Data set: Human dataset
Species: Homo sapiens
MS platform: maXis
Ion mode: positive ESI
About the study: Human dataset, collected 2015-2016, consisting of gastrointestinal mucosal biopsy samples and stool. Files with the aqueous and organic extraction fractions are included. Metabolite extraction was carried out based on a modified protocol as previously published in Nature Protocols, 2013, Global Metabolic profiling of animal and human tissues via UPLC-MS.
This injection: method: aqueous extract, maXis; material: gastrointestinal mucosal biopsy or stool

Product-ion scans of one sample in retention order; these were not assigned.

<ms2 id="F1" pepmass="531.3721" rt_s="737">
<mz>111.1206 133.0211 145.1066 166.1064 177.1108 195.0992 196.9272 213.2553 289.1651 307.1034 332.2176 333.1870 371.2452 421.2385 427.3141 443.2976 529.5916 531.3725</mz>
<int>53 59 55 55 55 71 54 63 91 98 114 122 59 60 68 78 55 999</int>
</ms2>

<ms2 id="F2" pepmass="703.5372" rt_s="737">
<mz>168.0437 174.0750 184.0753 198.0334 266.0922 269.8994 314.0287 321.0170 336.8056 338.1843 360.3007 373.2535 394.0872 406.7514 479.3493 646.9108 700.4801 703.5371</mz>
<int>26 28 133 26 25 24 24 24 23 33 25 24 25 26 38 25 24 999</int>
</ms2>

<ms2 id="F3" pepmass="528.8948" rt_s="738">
<mz>98.1073 117.0909 157.1114 166.0948 195.0987 234.9262 239.2386 268.3179 279.2003 280.2009 286.2389 289.1653 324.0299 331.2127 333.1915 389.2132 399.2758 421.2489</mz>
<int>571 428 476 503 435 435 435 517 449 476 435 625 442 999 951 646 693 605</int>
</ms2>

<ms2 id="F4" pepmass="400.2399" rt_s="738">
<mz>93.0742 115.9650 116.9728 117.9619 130.9612 131.9761 149.9885 159.1260 161.9637 173.9648 178.9818 213.0289 243.9378 265.9528 330.9616 373.9626 375.9609 393.9735</mz>
<int>140 999 269 305 163 327 157 161 146 151 246 140 244 155 140 310 259 282</int>
</ms2>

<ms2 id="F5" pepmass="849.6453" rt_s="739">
<mz>53.0829 98.9175 115.0818 125.1376 178.1184 184.0775 220.1698 233.1505 240.1066 281.9911 282.1747 382.3549 404.7731 435.2417 583.0746 807.6034 831.8643 849.6459</mz>
<int>12 11 11 15 11 19 11 12 12 12 13 11 12 11 14 11 13 999</int>
</ms2>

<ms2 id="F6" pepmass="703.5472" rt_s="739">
<mz>117.0476 170.0049 177.1170 182.9418 184.0771 189.0192 198.0361 241.9613 363.2623 403.3246 479.6650 523.2595 560.6818 581.6452 680.8066 689.6784 700.4880 703.5473</mz>
<int>18 17 16 27 62 17 18 16 23 29 17 16 18 23 17 17 17 999</int>
</ms2>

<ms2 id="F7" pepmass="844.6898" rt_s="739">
<mz>111.1198 117.0931 161.1229 175.1358 177.1158 179.1302 184.0793 213.2240 235.1574 257.2533 257.2906 258.2549 285.2823 301.2834 345.3121 403.3532 421.3745 694.8719</mz>
<int>224 185 302 295 393 162 258 295 281 999 162 263 238 318 194 187 194 169</int>
</ms2>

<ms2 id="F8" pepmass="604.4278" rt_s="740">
<mz>124.0836 157.1285 164.0808 301.1499 307.1634 315.1224 334.2034 341.2536 377.2296 378.2808 398.4770 413.2896 420.9176 584.4915 590.4561 601.4817 602.4810 604.4291</mz>
<int>90 83 77 119 74 76 83 76 127 74 83 77 75 77 74 212 247 999</int>
</ms2>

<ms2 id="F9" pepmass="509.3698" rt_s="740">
<mz>133.0896 141.1739 142.9413 162.9180 171.1356 209.0888 289.1724 293.0347 341.6530 350.2228 385.2725 389.2609 399.2872 429.2893 447.3023 505.3410 506.3391 509.3685</mz>
<int>135 78 86 65 62 64 79 68 76 68 69 78 104 65 87 99 67 999</int>
</ms2>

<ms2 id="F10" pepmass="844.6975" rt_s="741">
<mz>111.1212 113.1341 117.0894 118.1004 133.0898 155.1824 156.0031 169.1992 175.1390 177.1166 184.0781 213.2261 235.1560 257.2546 285.2926 310.2392 323.2163 349.2534</mz>
<int>294 196 193 187 294 279 181 547 297 521 297 190 271 999 325 179 184 187</int>
</ms2>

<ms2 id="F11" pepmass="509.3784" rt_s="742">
<mz>193.1036 211.1001 256.1511 289.1761 290.1783 313.9908 333.1959 385.2708 389.0783 397.7443 399.2873 408.2951 424.9291 435.2473 471.3636 505.3565 506.3971 509.3787</mz>
<int>35 32 36 66 32 32 53 71 33 35 39 36 32 32 33 58 33 999</int>
</ms2>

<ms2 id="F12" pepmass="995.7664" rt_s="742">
<mz>117.0997 158.9688 177.1184 258.2743 261.0642 264.2729 319.3000 330.3302 387.9373 463.1251 519.0781 519.3359 542.1822 547.9084 590.2617 607.0798 687.7272 995.7690</mz>
<int>24 30 30 28 29 29 26 26 27 25 32 27 25 26 26 28 25 999</int>
</ms2>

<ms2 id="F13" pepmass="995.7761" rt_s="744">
<mz>144.1858 161.1283 177.1203 178.1244 201.0501 299.0583 356.0591 406.8870 478.3653 520.8109 546.4316 573.2243 573.6384 725.6196 781.9092 794.6001 837.4744 995.7768</mz>
<int>44 41 40 51 36 35 43 47 37 40 40 39 42 48 35 43 38 999</int>
</ms2>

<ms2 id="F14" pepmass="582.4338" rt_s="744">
<mz>133.0916 140.0531 263.0655 289.1748 301.1626 301.1934 375.2189 377.2386 378.2409 385.2816 424.9421 440.7936 468.3166 505.3582 557.9598 558.0567 580.3995 582.4345</mz>
<int>55 70 68 63 79 53 53 76 58 173 59 55 56 59 59 117 53 999</int>
</ms2>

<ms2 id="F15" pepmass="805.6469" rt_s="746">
<mz>86.8966 164.9459 184.0828 187.1503 226.0894 301.1615 383.0491 413.8946 476.2880 640.4974 717.5635 741.1191 752.7122 777.1711 794.0583 803.3276 803.9701 805.6469</mz>
<int>14 18 58 14 14 17 15 14 14 18 14 14 14 15 14 14 14 999</int>
</ms2>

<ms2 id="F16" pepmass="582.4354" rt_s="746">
<mz>144.0859 301.2354 331.1914 333.2051 334.2019 343.1558 375.2191 377.2403 378.2389 385.2855 390.2174 439.7643 515.3779 537.4139 558.0464 575.2214 579.6207 582.4348</mz>
<int>68 60 60 70 99 65 108 109 73 64 61 63 67 66 128 76 62 999</int>
</ms2>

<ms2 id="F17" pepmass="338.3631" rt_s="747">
<mz>97.0714 97.1079 100.0826 107.0923 109.1086 111.0876 111.1250 114.0999 121.1087 128.1150 135.1253 139.1196 149.1416 153.1365 163.1579 303.3246 321.3340 338.3643</mz>
<int>660 440 437 866 448 467 490 708 621 388 999 373 808 426 432 371 666 967</int>
</ms2>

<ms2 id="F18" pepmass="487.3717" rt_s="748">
<mz>115.9752 148.1012 152.0657 169.0385 171.0786 221.0613 250.0772 263.0606 269.1046 273.1830 284.8167 333.2023 341.2414 389.2716 439.3952 485.3677 485.4174 487.3734</mz>
<int>102 104 105 117 102 102 127 95 99 97 99 102 109 116 116 104 104 999</int>
</ms2>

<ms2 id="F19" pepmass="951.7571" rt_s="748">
<mz>131.1124 146.9674 175.1414 184.1189 204.0999 225.8766 376.9135 394.3160 448.3981 535.6376 616.2120 630.7565 658.5950 782.6139 825.5164 829.6566 873.5308 951.7592</mz>
<int>16 16 16 20 29 16 19 16 16 18 16 20 17 18 16 18 16 999</int>
</ms2>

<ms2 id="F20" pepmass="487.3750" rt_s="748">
<mz>109.1084 133.1116 141.0305 184.0853 187.0653 191.0063 213.2274 251.0637 269.2204 275.9152 313.2237 331.2491 389.2326 389.3424 399.7343 401.8276 421.7367 487.3730</mz>
<int>69 70 76 63 63 63 64 65 82 63 77 110 67 72 68 81 64 999</int>
</ms2>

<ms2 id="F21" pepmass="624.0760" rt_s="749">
<mz>331.9754 393.9971 414.0036 416.0000 456.0174 476.0252 478.0212 540.0432 558.0543 622.0721 624.0750</mz>
<int>21 28 24 21 29 33 56 142 46 999 29</int>
</ms2>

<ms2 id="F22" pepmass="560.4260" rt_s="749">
<mz>133.0938 188.1162 225.1303 231.1169 268.0833 293.0898 303.0075 311.0078 359.2251 385.0398 420.9288 431.2276 448.3307 478.3601 516.4850 557.4829 558.4747 560.4263</mz>
<int>114 54 50 46 51 50 47 50 46 47 45 44 45 52 65 59 94 999</int>
</ms2>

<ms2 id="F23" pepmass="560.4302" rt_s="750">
<mz>127.1513 133.0918 144.0883 166.1021 179.0309 187.0447 267.1907 289.1841 290.1816 313.2226 318.9686 333.2163 379.7789 389.2482 517.4056 557.4753 558.4823 560.4310</mz>
<int>46 44 46 50 44 48 48 58 44 45 52 71 46 64 44 113 110 999</int>
</ms2>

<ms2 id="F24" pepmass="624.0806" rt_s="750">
<mz>393.9995 414.0084 416.0038 456.0200 476.0291 478.0245 540.0453 558.0576 622.0764 624.0793</mz>
<int>38 20 23 27 27 59 127 40 999 21</int>
</ms2>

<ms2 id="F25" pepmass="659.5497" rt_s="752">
<mz>56.0720 136.0725 138.0623 155.0297 158.9725 204.0938 204.1166 275.1132 351.2895 398.3641 457.7315 459.2638 551.8556 563.6199 600.0613 655.9191 657.5404 659.5502</mz>
<int>53 42 44 47 42 46 42 42 48 43 48 44 48 46 47 49 59 999</int>
</ms2>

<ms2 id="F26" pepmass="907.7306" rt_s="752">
<mz>69.9474 104.1211 117.0981 131.1305 161.1291 204.0938 258.2610 283.0349 291.3433 305.9967 401.7994 436.8720 443.4990 454.1788 579.3870 790.5020 903.9235 907.7309</mz>
<int>29 26 23 25 27 23 43 23 31 28 23 25 24 25 23 26 22 999</int>
</ms2>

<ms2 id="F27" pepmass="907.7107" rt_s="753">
<mz>117.0958 144.9997 176.1414 204.0926 264.2823 297.8230 305.9950 307.0082 324.2251 332.2451 423.3420 505.9352 542.6425 804.6102 847.3505 851.2202 903.8218 907.7140</mz>
<int>17 16 15 20 18 15 42 15 16 16 15 16 16 15 20 17 16 999</int>
</ms2>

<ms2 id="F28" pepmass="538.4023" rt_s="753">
<mz>177.1215 184.9306 189.9982 213.9406 272.9393 289.1737 296.9215 300.0122 311.0224 313.2243 314.0269 366.6970 385.1684 391.1682 427.3227 429.2891 505.3496 538.3997</mz>
<int>55 46 41 51 48 122 41 60 56 41 41 41 42 48 55 42 41 999</int>
</ms2>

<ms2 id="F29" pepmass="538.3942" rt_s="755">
<mz>217.9219 280.9641 283.9742 289.1682 302.9524 340.9969 345.1967 377.2232 379.0708 389.2571 393.0919 399.9992 473.3230 505.3524 531.3957 536.3422 536.6507 538.3945</mz>
<int>43 62 36 89 35 39 35 64 37 37 35 34 35 36 35 42 43 999</int>
</ms2>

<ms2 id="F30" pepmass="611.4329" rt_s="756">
<mz>121.1050 144.0774 184.8913 188.1062 209.0857 240.9096 249.1894 308.3260 331.1737 333.1967 342.9130 375.2057 377.2291 379.7603 561.1911 567.6987 583.2963 611.4338</mz>
<int>118 128 135 118 130 106 102 125 107 234 139 102 106 104 111 104 125 999</int>
</ms2>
